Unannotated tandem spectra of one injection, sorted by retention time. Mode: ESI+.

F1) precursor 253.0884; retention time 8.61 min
(195.037,1.00)
(116.969,0.73)
(59.063,0.44)
(253.090,0.12)
(134.979,0.06)
(152.989,0.03)
(114.953,0.03)
(88.937,0.02)

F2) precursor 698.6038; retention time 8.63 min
(369.350,1.00)
(698.606,0.72)
(663.565,0.19)
(295.227,0.11)
(257.229,0.05)
(215.181,0.05)
(161.131,0.04)
(287.268,0.04)
(680.641,0.04)
(243.213,0.03)
(147.115,0.03)
(247.243,0.03)
(368.181,0.02)
(203.176,0.02)
(312.261,0.02)
(277.233,0.02)
(179.182,0.02)
(135.115,0.02)

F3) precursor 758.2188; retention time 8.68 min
(758.215,1.00)
(184.073,0.14)
(281.052,0.14)
(503.106,0.13)
(429.089,0.09)
(415.037,0.06)
(341.019,0.06)
(355.068,0.05)
(221.084,0.03)
(299.059,0.02)
(326.967,0.02)
(295.105,0.01)
(147.065,0.01)
(207.028,0.01)
(266.999,0.01)
(359.025,0.01)
(741.176,0.01)
(369.121,0.01)

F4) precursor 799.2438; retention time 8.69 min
(411.044,1.00)
(799.244,0.76)
(217.018,0.55)
(605.073,0.34)
(587.052,0.13)
(59.064,0.07)
(781.091,0.05)
(184.075,0.04)
(393.039,0.04)
(781.060,0.02)
(760.572,0.02)
(781.538,0.01)
(758.563,0.01)

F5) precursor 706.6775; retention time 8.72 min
(706.677,1.00)
(59.063,0.10)
(601.515,0.08)
(409.328,0.07)
(407.318,0.06)
(547.473,0.04)
(385.343,0.04)
(630.615,0.03)
(433.331,0.02)
(689.572,0.02)
(573.486,0.01)
(411.342,0.01)
(461.356,0.01)
(435.353,0.01)
(184.073,0.01)
(262.256,0.01)
(607.613,0.01)
(367.336,0.01)

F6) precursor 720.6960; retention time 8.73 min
(720.696,1.00)
(579.531,0.35)
(59.063,0.10)
(184.074,0.04)
(644.631,0.02)
(278.286,0.02)
(703.461,0.02)
(369.351,0.01)
(335.217,0.01)
(662.523,0.01)
(526.940,0.01)
(703.592,0.01)
(703.502,0.01)
(662.503,0.01)
(658.607,0.01)
(317.213,0.01)
(703.526,0.01)
(605.535,0.01)

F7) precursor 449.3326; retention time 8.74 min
(59.063,1.00)
(449.334,0.96)
(196.032,0.16)
(428.839,0.12)
(255.093,0.11)
(116.969,0.11)
(253.086,0.09)
(197.043,0.09)
(419.335,0.08)
(232.994,0.06)
(195.036,0.06)
(272.973,0.06)
(391.068,0.05)
(368.330,0.05)
(195.043,0.05)
(410.818,0.04)
(386.347,0.04)
(207.104,0.04)

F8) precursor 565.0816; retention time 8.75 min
(371.054,1.00)
(195.036,0.23)
(329.006,0.11)
(565.083,0.09)
(310.998,0.04)
(268.949,0.04)
(116.969,0.03)
(353.040,0.02)
(369.875,0.02)

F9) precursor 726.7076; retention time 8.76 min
(726.701,1.00)
(709.607,0.22)
(495.433,0.15)
(59.062,0.14)
(650.654,0.13)
(668.614,0.09)
(523.464,0.08)
(668.659,0.08)
(165.089,0.07)
(467.412,0.06)
(667.494,0.06)
(685.431,0.06)
(453.351,0.05)
(668.639,0.03)
(668.582,0.03)
(691.599,0.03)
(425.329,0.03)
(551.494,0.02)

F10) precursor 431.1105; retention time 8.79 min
(237.083,1.00)
(195.036,0.70)
(116.968,0.19)
(431.111,0.10)
(134.979,0.05)
(413.094,0.02)
(177.029,0.01)
(371.066,0.01)

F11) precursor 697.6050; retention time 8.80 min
(697.606,1.00)
(370.355,0.62)
(369.351,0.47)
(59.063,0.17)
(680.565,0.12)
(293.210,0.09)
(311.219,0.05)
(582.547,0.05)
(294.214,0.04)
(312.230,0.02)
(135.116,0.02)
(161.131,0.02)
(582.517,0.02)
(215.179,0.02)
(244.219,0.01)
(288.278,0.01)
(162.139,0.01)
(695.366,0.01)

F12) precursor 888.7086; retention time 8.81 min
(253.088,1.00)
(195.035,0.34)
(830.701,0.17)
(829.605,0.11)
(59.063,0.11)
(853.746,0.08)
(599.498,0.08)
(828.488,0.07)
(694.697,0.07)
(853.693,0.06)
(885.860,0.05)
(853.717,0.05)
(885.770,0.04)
(830.753,0.03)
(826.548,0.03)
(184.074,0.03)
(528.334,0.03)
(838.661,0.03)

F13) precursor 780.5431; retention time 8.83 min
(780.547,1.00)
(721.477,0.10)
(597.485,0.08)
(745.620,0.06)
(184.073,0.03)
(575.504,0.03)
(763.640,0.02)
(146.982,0.01)
(475.329,0.01)
(474.333,0.01)
(639.571,0.01)
(577.518,0.01)
(479.368,0.01)
(389.304,0.01)
(549.491,0.01)
(507.396,0.01)
(481.387,0.01)
(222.051,0.01)

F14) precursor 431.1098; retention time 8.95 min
(237.083,1.00)
(195.036,0.70)
(116.967,0.16)
(431.111,0.15)
(134.978,0.03)
(152.990,0.02)
(413.077,0.01)

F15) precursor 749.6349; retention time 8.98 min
(749.629,1.00)
(632.630,0.51)
(650.644,0.15)
(264.269,0.11)
(59.063,0.10)
(433.356,0.05)
(614.620,0.04)
(282.281,0.03)
(432.353,0.02)
(252.269,0.01)
(602.623,0.01)
(451.355,0.01)
(641.581,0.01)
(432.371,0.01)
(368.383,0.01)
(100.114,0.01)
(701.600,0.01)
(450.355,0.01)

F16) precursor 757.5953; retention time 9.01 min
(672.625,1.00)
(757.599,0.75)
(695.601,0.11)
(184.074,0.05)
(722.596,0.02)
(675.526,0.02)
(675.643,0.02)
(672.571,0.01)

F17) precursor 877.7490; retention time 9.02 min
(877.750,1.00)
(773.573,0.14)
(672.617,0.08)
(59.062,0.04)
(817.640,0.03)
(842.699,0.03)
(580.469,0.02)
(577.518,0.02)
(578.510,0.02)
(842.734,0.02)
(817.543,0.02)
(683.618,0.02)
(601.533,0.01)
(578.541,0.01)
(549.487,0.01)
(184.066,0.01)
(184.078,0.01)
(694.653,0.01)

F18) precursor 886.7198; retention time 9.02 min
(237.082,1.00)
(589.482,0.80)
(195.034,0.60)
(253.088,0.53)
(851.719,0.29)
(724.715,0.27)
(573.493,0.20)
(851.688,0.17)
(599.496,0.16)
(615.485,0.14)
(599.513,0.12)
(706.721,0.12)
(549.481,0.11)
(692.704,0.11)
(587.491,0.10)
(184.072,0.09)
(826.666,0.08)
(591.501,0.07)

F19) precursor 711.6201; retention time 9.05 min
(711.617,1.00)
(59.063,0.32)
(632.631,0.13)
(635.648,0.08)
(439.373,0.04)
(60.065,0.04)
(653.652,0.03)
(412.344,0.03)
(551.501,0.03)
(605.524,0.02)
(411.344,0.02)
(539.715,0.02)
(552.487,0.02)
(578.526,0.02)
(695.333,0.01)
(653.674,0.01)
(635.622,0.01)
(550.474,0.01)

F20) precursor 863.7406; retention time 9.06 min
(863.738,1.00)
(828.712,0.49)
(805.697,0.11)
(574.488,0.09)
(550.493,0.08)
(572.473,0.07)
(805.666,0.06)
(576.507,0.05)
(571.470,0.05)
(846.694,0.04)
(549.492,0.04)
(590.482,0.03)
(810.695,0.03)
(573.475,0.03)
(687.652,0.03)
(618.515,0.03)
(804.569,0.03)
(804.619,0.03)

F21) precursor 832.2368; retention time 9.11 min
(832.233,1.00)
(355.068,0.22)
(281.052,0.07)
(221.084,0.05)
(429.086,0.04)
(503.112,0.04)
(600.503,0.04)
(341.018,0.02)
(184.072,0.02)
(599.504,0.02)
(815.221,0.02)
(266.998,0.02)
(415.029,0.02)
(295.102,0.01)
(601.505,0.01)
(577.115,0.01)
(489.050,0.01)
(772.616,0.01)

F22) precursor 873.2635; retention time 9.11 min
(873.262,1.00)
(184.072,0.10)
(59.063,0.07)
(815.695,0.02)
(195.034,0.02)
(815.661,0.01)
(855.693,0.01)
(814.576,0.01)
(837.667,0.01)
(185.072,0.01)
(601.511,0.01)

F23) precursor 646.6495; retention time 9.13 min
(646.642,1.00)
(278.283,0.24)
(264.268,0.13)
(628.634,0.06)
(370.357,0.03)
(296.296,0.03)
(266.286,0.03)
(292.302,0.02)
(291.123,0.01)
(282.281,0.01)
(217.017,0.01)
(629.579,0.01)
(616.634,0.01)
(644.573,0.01)
(406.388,0.01)
(195.037,0.01)
(95.092,0.01)
(369.349,0.01)

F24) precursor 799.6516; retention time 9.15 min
(799.658,1.00)
(411.048,0.14)
(217.018,0.11)
(184.073,0.10)
(59.062,0.06)
(412.051,0.06)
(605.077,0.05)
(606.064,0.03)
(218.023,0.02)
(781.684,0.02)
(781.727,0.02)
(700.605,0.01)
(598.490,0.01)
(500.421,0.01)
(797.047,0.01)
(393.032,0.01)
(597.496,0.01)
(587.061,0.01)

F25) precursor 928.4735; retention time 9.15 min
(928.477,1.00)
(901.469,0.11)
(870.409,0.06)
(59.062,0.05)
(870.693,0.05)
(629.455,0.03)
(870.450,0.02)
(901.495,0.02)
(869.642,0.02)
(843.419,0.01)
(925.493,0.01)
(901.419,0.01)
(893.609,0.01)
(869.603,0.01)
(845.574,0.01)
(843.396,0.01)
(601.521,0.01)
(817.493,0.01)

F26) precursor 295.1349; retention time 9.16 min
(237.083,1.00)
(195.035,0.91)
(116.968,0.52)
(134.979,0.07)
(59.063,0.02)
(177.026,0.02)
(196.041,0.01)
(152.986,0.01)
(114.950,0.01)
(221.116,0.01)
(88.940,0.01)

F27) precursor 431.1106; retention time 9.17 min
(237.082,1.00)
(195.036,0.60)
(116.967,0.14)
(431.110,0.14)
(134.979,0.03)
(373.126,0.01)

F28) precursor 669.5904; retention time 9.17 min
(669.587,1.00)
(651.659,0.14)
(59.063,0.13)
(369.353,0.05)
(652.606,0.04)
(531.384,0.04)
(634.590,0.03)
(195.040,0.02)

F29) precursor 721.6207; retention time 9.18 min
(721.616,1.00)
(622.638,0.25)
(604.630,0.17)
(59.063,0.15)
(580.542,0.09)
(622.667,0.07)
(451.209,0.06)
(580.510,0.05)
(268.297,0.03)
(397.281,0.03)
(397.269,0.02)
(365.312,0.02)
(365.330,0.02)

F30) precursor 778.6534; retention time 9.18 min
(778.656,1.00)
(743.617,0.70)
(473.324,0.24)
(577.521,0.23)
(575.503,0.15)
(761.637,0.15)
(549.484,0.15)
(221.047,0.12)
(461.292,0.08)
(491.334,0.08)
(237.040,0.07)
(547.476,0.07)
(731.560,0.06)
(551.506,0.05)
(725.614,0.04)
(479.303,0.04)
(761.576,0.03)
(760.642,0.03)

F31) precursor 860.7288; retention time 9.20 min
(860.722,1.00)
(843.703,0.36)
(587.461,0.22)
(575.501,0.15)
(549.486,0.11)
(589.477,0.10)
(563.465,0.10)
(561.446,0.10)
(615.502,0.05)
(603.533,0.05)
(573.487,0.04)
(195.035,0.04)
(277.215,0.03)
(565.479,0.03)
(547.466,0.03)
(577.514,0.03)
(825.687,0.03)
(802.676,0.02)

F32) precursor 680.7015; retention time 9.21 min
(680.701,1.00)
(663.449,0.81)
(367.335,0.41)
(607.383,0.20)
(369.352,0.19)
(59.062,0.17)
(495.263,0.16)
(551.326,0.13)
(360.351,0.04)
(382.339,0.04)

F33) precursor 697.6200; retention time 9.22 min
(697.629,1.00)
(679.674,0.09)
(582.536,0.09)
(59.063,0.08)
(582.567,0.05)
(538.498,0.05)
(369.357,0.05)
(412.389,0.03)
(680.410,0.03)
(314.282,0.03)
(298.281,0.03)
(524.462,0.03)
(503.436,0.03)
(382.324,0.02)
(325.307,0.02)
(680.460,0.02)
(110.107,0.02)
(424.335,0.01)

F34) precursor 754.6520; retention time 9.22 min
(754.649,1.00)
(551.500,0.74)
(523.470,0.56)
(696.640,0.17)
(719.594,0.09)
(481.381,0.07)
(737.617,0.05)
(577.529,0.05)
(59.060,0.02)
(495.431,0.02)
(455.357,0.02)
(695.508,0.02)
(639.551,0.02)
(211.207,0.02)
(381.322,0.01)
(613.575,0.01)
(577.494,0.01)
(550.734,0.01)

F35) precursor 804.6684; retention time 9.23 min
(804.677,1.00)
(575.501,0.19)
(573.490,0.17)
(184.073,0.08)
(787.628,0.07)
(547.467,0.04)
(621.471,0.04)
(521.451,0.04)
(601.523,0.03)
(745.479,0.03)
(603.543,0.02)
(605.544,0.02)
(313.281,0.02)
(787.586,0.02)
(744.635,0.02)
(601.485,0.01)
(495.432,0.01)
(495.448,0.01)

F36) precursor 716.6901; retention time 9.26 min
(716.687,1.00)
(59.063,0.54)
(714.395,0.01)
(714.362,0.01)

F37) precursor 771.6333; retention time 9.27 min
(711.572,1.00)
(431.282,0.75)
(753.569,0.65)
(640.632,0.64)
(352.215,0.57)
(360.359,0.21)
(370.226,0.20)
(576.497,0.20)
(689.558,0.17)
(754.623,0.16)
(114.090,0.15)
(559.540,0.14)
(711.521,0.14)
(681.621,0.12)
(184.075,0.11)
(352.237,0.08)
(729.542,0.08)
(689.539,0.08)

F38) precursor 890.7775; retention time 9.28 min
(855.739,1.00)
(890.771,0.64)
(599.499,0.22)
(573.484,0.18)
(575.498,0.15)
(577.517,0.12)
(601.515,0.12)
(837.726,0.06)
(261.222,0.05)
(603.525,0.05)
(873.745,0.04)
(591.489,0.04)
(593.498,0.03)
(590.481,0.03)
(592.499,0.02)
(602.527,0.02)
(243.213,0.02)
(232.994,0.02)

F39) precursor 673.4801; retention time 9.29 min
(638.610,1.00)
(358.336,0.18)
(656.631,0.03)
(370.350,0.02)
(548.035,0.02)
(639.626,0.01)
(281.290,0.01)

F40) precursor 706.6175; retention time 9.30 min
(369.351,1.00)
(367.335,0.51)
(671.570,0.28)
(642.632,0.20)
(706.611,0.13)
(688.600,0.05)
(361.355,0.05)
(303.229,0.05)
(360.351,0.04)
(362.360,0.03)
(243.211,0.03)
(184.077,0.03)
(135.119,0.03)
(161.134,0.03)
(257.228,0.03)
(147.123,0.02)
(287.272,0.02)
(368.204,0.02)

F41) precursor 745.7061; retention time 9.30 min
(745.698,1.00)
(88.077,0.34)
(184.074,0.05)
(604.528,0.03)
(195.029,0.03)
(630.554,0.03)
(603.543,0.03)
(710.596,0.01)
(70.067,0.01)
(59.063,0.01)

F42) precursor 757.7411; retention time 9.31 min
(757.737,1.00)
(100.113,0.31)
(697.583,0.27)
(337.243,0.12)
(338.241,0.09)
(355.249,0.04)
(356.253,0.02)
(696.582,0.02)
(83.088,0.02)
(634.548,0.02)
(397.289,0.01)
(184.071,0.01)
(382.262,0.01)
(637.551,0.01)
(416.306,0.01)
(398.284,0.01)
(525.470,0.01)
(417.307,0.01)

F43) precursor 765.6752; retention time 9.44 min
(680.617,1.00)
(580.534,0.24)
(59.063,0.16)
(703.594,0.07)
(491.400,0.07)
(467.408,0.07)
(578.506,0.06)
(577.494,0.06)
(466.394,0.06)
(468.404,0.05)
(579.520,0.05)
(689.592,0.05)
(606.549,0.03)
(549.492,0.03)
(519.427,0.03)
(748.650,0.03)
(492.389,0.03)
(577.521,0.03)

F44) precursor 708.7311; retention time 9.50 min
(708.730,1.00)
(369.347,0.25)
(59.062,0.14)
(673.583,0.11)
(367.341,0.06)
(370.349,0.04)
(411.354,0.02)
(184.077,0.02)
(691.597,0.02)
(673.612,0.02)
(161.128,0.02)
(631.535,0.02)
(149.138,0.02)
(509.443,0.02)
(393.351,0.01)
(229.193,0.01)
(259.242,0.01)

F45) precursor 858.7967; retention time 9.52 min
(549.485,1.00)
(547.469,0.73)
(575.501,0.38)
(841.684,0.34)
(599.500,0.14)
(601.518,0.10)
(573.485,0.09)
(627.534,0.05)
(585.445,0.05)
(823.676,0.04)
(184.071,0.04)
(195.036,0.04)
(313.274,0.04)
(603.530,0.04)
(613.481,0.03)
(561.451,0.02)
(545.454,0.02)
(587.472,0.02)

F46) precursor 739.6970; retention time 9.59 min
(466.396,1.00)
(465.390,0.62)
(578.518,0.49)
(550.488,0.48)
(494.426,0.38)
(440.380,0.38)
(468.412,0.32)
(522.457,0.29)
(524.474,0.25)
(439.376,0.24)
(467.410,0.21)
(493.426,0.18)
(552.505,0.14)
(549.488,0.14)
(496.443,0.14)
(577.518,0.13)
(523.469,0.12)
(521.453,0.10)

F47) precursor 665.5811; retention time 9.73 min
(369.347,1.00)
(665.573,0.85)
(383.332,0.27)
(648.543,0.27)
(630.527,0.17)
(296.344,0.16)
(369.375,0.15)
(630.560,0.13)
(297.255,0.13)
(647.683,0.12)
(550.616,0.11)
(175.143,0.11)
(297.338,0.09)
(550.644,0.06)
(177.114,0.05)
(59.064,0.05)
(647.714,0.05)
(605.474,0.05)

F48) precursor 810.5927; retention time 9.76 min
(551.500,1.00)
(810.593,0.98)
(523.468,0.17)
(184.074,0.13)
(579.521,0.07)
(578.521,0.05)
(537.439,0.04)
(793.694,0.03)
(577.516,0.03)
(537.489,0.03)
(239.236,0.02)
(565.486,0.02)
(793.657,0.02)
(549.482,0.02)
(751.520,0.02)
(627.518,0.01)
(751.553,0.01)
(528.498,0.01)

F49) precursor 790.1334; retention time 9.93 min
(551.495,1.00)
(492.512,0.92)
(184.073,0.90)
(772.747,0.81)
(523.476,0.59)
(490.503,0.35)
(254.277,0.33)
(252.263,0.33)
(517.432,0.32)
(492.491,0.31)
(493.429,0.30)
(516.519,0.21)
(490.481,0.18)
(547.462,0.16)
(185.076,0.16)
(510.496,0.16)
(313.267,0.08)
(491.401,0.08)

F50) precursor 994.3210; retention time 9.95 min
(994.321,1.00)
(221.086,0.13)
(369.126,0.12)
(295.102,0.12)
(824.694,0.04)
(281.051,0.04)
(823.666,0.04)
(207.030,0.02)
(798.641,0.02)
(758.562,0.02)
(195.036,0.02)
(673.519,0.02)
(223.072,0.02)
(900.697,0.01)
(355.067,0.01)
(977.297,0.01)
(824.671,0.01)
(411.052,0.01)

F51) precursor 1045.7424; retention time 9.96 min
(1045.728,1.00)
(195.035,0.93)
(851.698,0.31)
(850.688,0.12)
(823.664,0.07)
(116.968,0.06)
(849.693,0.03)
(900.711,0.02)
(797.661,0.02)
(850.729,0.01)
(899.689,0.01)
(824.658,0.01)

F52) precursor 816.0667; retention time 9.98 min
(184.073,1.00)
(758.569,0.15)
(577.511,0.15)
(516.513,0.14)
(250.255,0.06)
(543.434,0.05)
(519.433,0.05)
(521.443,0.05)
(551.496,0.04)
(495.444,0.04)
(185.076,0.03)
(517.409,0.03)
(797.716,0.03)
(125.005,0.03)
(543.464,0.02)

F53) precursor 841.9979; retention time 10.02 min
(552.503,1.00)
(571.470,0.71)
(569.455,0.69)
(575.491,0.57)
(599.496,0.53)
(575.517,0.50)
(783.543,0.39)
(543.418,0.38)
(577.516,0.33)
(521.466,0.30)
(495.440,0.28)
(233.182,0.27)
(285.245,0.27)
(825.697,0.26)
(553.493,0.24)
(783.577,0.23)
(577.494,0.22)
(627.526,0.20)

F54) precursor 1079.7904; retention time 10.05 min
(253.089,1.00)
(885.673,0.48)
(195.035,0.24)
(885.756,0.12)
(875.709,0.03)
(59.062,0.03)
(931.673,0.03)
(876.702,0.02)
(849.691,0.02)
(925.731,0.02)
(885.809,0.02)
(980.695,0.02)
(915.682,0.02)
(134.977,0.01)
(975.626,0.01)
(184.072,0.01)
(901.739,0.01)
(873.667,0.01)

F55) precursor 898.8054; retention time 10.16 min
(881.747,1.00)
(601.510,0.87)
(600.505,0.67)
(599.496,0.57)
(603.523,0.44)
(602.519,0.38)
(576.505,0.35)
(598.489,0.33)
(577.509,0.33)
(625.509,0.22)
(575.499,0.16)
(627.524,0.15)
(624.504,0.14)
(626.519,0.12)
(597.487,0.10)
(863.737,0.10)
(550.488,0.09)
(551.494,0.08)

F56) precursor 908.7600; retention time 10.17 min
(908.764,1.00)
(826.692,0.29)
(563.502,0.11)
(587.501,0.07)
(589.518,0.06)
(891.737,0.06)
(561.484,0.05)
(890.826,0.04)
(611.502,0.03)
(623.497,0.03)
(649.519,0.03)
(635.502,0.03)
(609.489,0.03)
(621.489,0.02)
(575.502,0.01)
(825.685,0.01)
(430.375,0.01)
(337.275,0.01)

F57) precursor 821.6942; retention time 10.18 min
(548.473,1.00)
(576.504,0.90)
(524.473,0.81)
(550.488,0.74)
(547.470,0.72)
(523.470,0.60)
(522.458,0.57)
(575.501,0.55)
(549.485,0.46)
(521.455,0.39)
(578.520,0.31)
(577.517,0.14)
(804.713,0.11)
(604.536,0.10)
(819.097,0.05)
(263.238,0.04)
(603.532,0.04)
(552.505,0.03)

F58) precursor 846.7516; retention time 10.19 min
(549.482,1.00)
(575.497,0.96)
(573.482,0.95)
(547.467,0.67)
(601.513,0.67)
(846.746,0.53)
(829.721,0.46)
(263.237,0.13)
(603.529,0.09)
(811.712,0.09)
(844.031,0.08)
(577.512,0.07)
(313.273,0.06)
(237.221,0.05)
(245.226,0.04)
(239.237,0.03)
(265.252,0.03)
(551.020,0.03)

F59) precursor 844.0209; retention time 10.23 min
(571.469,1.00)
(523.473,0.69)
(547.466,0.64)
(509.449,0.52)
(545.452,0.51)
(576.508,0.48)
(786.595,0.43)
(573.473,0.42)
(577.530,0.40)
(601.543,0.32)
(575.510,0.32)
(577.509,0.26)
(547.490,0.26)
(826.806,0.24)
(635.846,0.22)
(551.485,0.21)
(546.555,0.21)
(544.540,0.21)

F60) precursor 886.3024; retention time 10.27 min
(581.831,1.00)
(575.498,0.53)
(599.499,0.51)
(613.889,0.42)
(573.483,0.39)
(601.513,0.36)
(577.514,0.36)
(867.836,0.34)
(855.736,0.24)
(564.503,0.17)
(872.759,0.13)
(868.837,0.13)
(582.838,0.10)
(869.746,0.10)
(837.729,0.10)
(580.828,0.10)
(563.501,0.09)
(313.276,0.09)

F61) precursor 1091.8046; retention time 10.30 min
(237.083,1.00)
(1091.812,0.17)
(195.037,0.15)
(877.737,0.02)
(903.743,0.02)
(927.754,0.02)
(851.710,0.02)
(116.969,0.01)
(873.772,0.01)

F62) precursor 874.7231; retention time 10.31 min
(577.508,1.00)
(576.504,0.94)
(601.509,0.90)
(600.505,0.80)
(857.746,0.77)
(575.497,0.66)
(579.524,0.36)
(578.520,0.36)
(574.490,0.35)
(599.502,0.24)
(603.525,0.18)
(602.521,0.15)
(839.737,0.12)
(573.484,0.11)
(871.963,0.05)
(263.236,0.05)
(261.221,0.04)
(551.493,0.04)

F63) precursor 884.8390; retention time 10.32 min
(866.828,1.00)
(563.499,0.68)
(867.739,0.23)
(586.588,0.19)
(599.502,0.18)
(611.502,0.18)
(575.499,0.14)
(587.501,0.13)
(585.487,0.10)
(625.515,0.10)
(565.516,0.09)
(601.503,0.09)
(577.505,0.09)
(264.268,0.09)
(537.485,0.09)
(576.502,0.08)
(589.521,0.07)
(600.493,0.06)

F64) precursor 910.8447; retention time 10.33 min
(892.840,1.00)
(589.516,0.74)
(893.755,0.32)
(828.707,0.22)
(625.518,0.19)
(612.607,0.18)
(611.503,0.18)
(563.502,0.16)
(623.498,0.15)
(613.516,0.13)
(601.514,0.12)
(262.253,0.11)
(637.517,0.10)
(591.534,0.10)
(630.617,0.09)
(599.499,0.08)
(603.532,0.07)
(575.501,0.07)

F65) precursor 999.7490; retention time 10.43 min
(195.036,1.00)
(999.755,0.73)
(116.969,0.05)
(939.736,0.04)
(982.693,0.03)
(879.737,0.03)
(929.744,0.03)
(853.715,0.02)
(854.725,0.02)
(940.748,0.02)
(575.500,0.01)
(613.884,0.01)
(100.113,0.01)
(143.117,0.01)
(134.980,0.01)

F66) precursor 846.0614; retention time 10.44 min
(573.487,1.00)
(549.482,0.89)
(575.501,0.59)
(577.522,0.40)
(546.565,0.35)
(547.467,0.26)
(788.599,0.25)
(601.519,0.20)
(551.498,0.20)
(600.512,0.18)
(574.615,0.17)
(548.473,0.17)
(572.581,0.14)
(787.592,0.14)
(574.486,0.13)
(265.263,0.12)
(600.493,0.11)
(575.478,0.11)

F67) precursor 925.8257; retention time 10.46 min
(604.536,1.00)
(908.773,0.63)
(603.532,0.56)
(626.520,0.49)
(578.519,0.44)
(652.536,0.31)
(577.517,0.26)
(625.516,0.25)
(628.534,0.23)
(624.504,0.23)
(651.530,0.13)
(627.528,0.12)
(623.498,0.12)
(287.237,0.10)
(339.289,0.07)
(606.549,0.07)
(203.179,0.06)
(269.226,0.06)

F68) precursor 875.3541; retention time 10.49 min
(601.516,1.00)
(575.501,0.92)
(577.516,0.85)
(602.521,0.53)
(576.505,0.47)
(578.520,0.47)
(858.759,0.16)
(603.533,0.11)
(857.757,0.10)
(604.536,0.08)
(263.238,0.05)
(265.253,0.03)
(313.275,0.03)
(840.746,0.03)
(573.487,0.03)
(872.967,0.03)
(339.290,0.03)
(239.238,0.02)

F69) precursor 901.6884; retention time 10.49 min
(602.519,1.00)
(601.516,0.83)
(604.535,0.78)
(603.532,0.63)
(884.775,0.58)
(628.536,0.28)
(600.506,0.27)
(578.522,0.20)
(599.501,0.15)
(627.533,0.13)
(577.518,0.12)
(866.764,0.09)
(576.506,0.07)
(898.904,0.06)
(263.237,0.05)
(339.290,0.05)
(606.550,0.04)
(575.502,0.04)

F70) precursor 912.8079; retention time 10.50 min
(894.858,1.00)
(912.796,0.96)
(591.530,0.20)
(614.620,0.20)
(264.268,0.14)
(609.862,0.13)
(610.869,0.09)
(608.858,0.09)
(895.771,0.08)
(625.518,0.06)
(603.531,0.06)
(613.515,0.06)
(611.875,0.06)
(601.518,0.05)
(602.520,0.05)
(604.533,0.05)
(607.850,0.04)
(612.881,0.04)

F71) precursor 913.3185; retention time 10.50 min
(913.317,1.00)
(609.864,0.34)
(610.870,0.29)
(608.860,0.29)
(611.876,0.19)
(894.858,0.18)
(612.883,0.11)
(895.862,0.07)
(613.891,0.04)
(264.267,0.04)
(614.623,0.04)
(607.851,0.03)
(591.534,0.03)
(592.538,0.02)
(613.515,0.01)
(625.516,0.01)
(615.615,0.01)
(612.602,0.01)

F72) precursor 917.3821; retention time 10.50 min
(612.882,1.00)
(613.890,0.69)
(611.878,0.13)
(614.894,0.09)
(610.893,0.02)
(59.063,0.02)
(914.387,0.01)

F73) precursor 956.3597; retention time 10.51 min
(956.358,1.00)
(59.064,0.06)
(100.113,0.05)
(603.531,0.03)
(651.537,0.02)
(953.240,0.02)
(575.501,0.02)
(577.501,0.02)
(631.570,0.02)
(895.697,0.01)
(649.525,0.01)
(950.851,0.01)
(938.873,0.01)
(653.536,0.01)
(627.541,0.01)
(601.519,0.01)
(263.238,0.01)
(939.801,0.01)

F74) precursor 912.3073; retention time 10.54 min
(912.310,1.00)
(609.864,0.26)
(608.856,0.26)
(607.851,0.22)
(610.869,0.15)
(894.856,0.15)
(611.878,0.11)
(591.531,0.09)
(612.884,0.06)
(905.753,0.04)
(895.772,0.03)
(614.619,0.03)
(613.888,0.02)
(613.519,0.02)
(264.268,0.02)
(606.843,0.02)
(625.515,0.02)
(565.515,0.01)

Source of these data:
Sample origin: Homo sapiens
Run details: clinical group: bipolar disorder (type I); method: positive mode QTOF; material: fasted plasma
Title: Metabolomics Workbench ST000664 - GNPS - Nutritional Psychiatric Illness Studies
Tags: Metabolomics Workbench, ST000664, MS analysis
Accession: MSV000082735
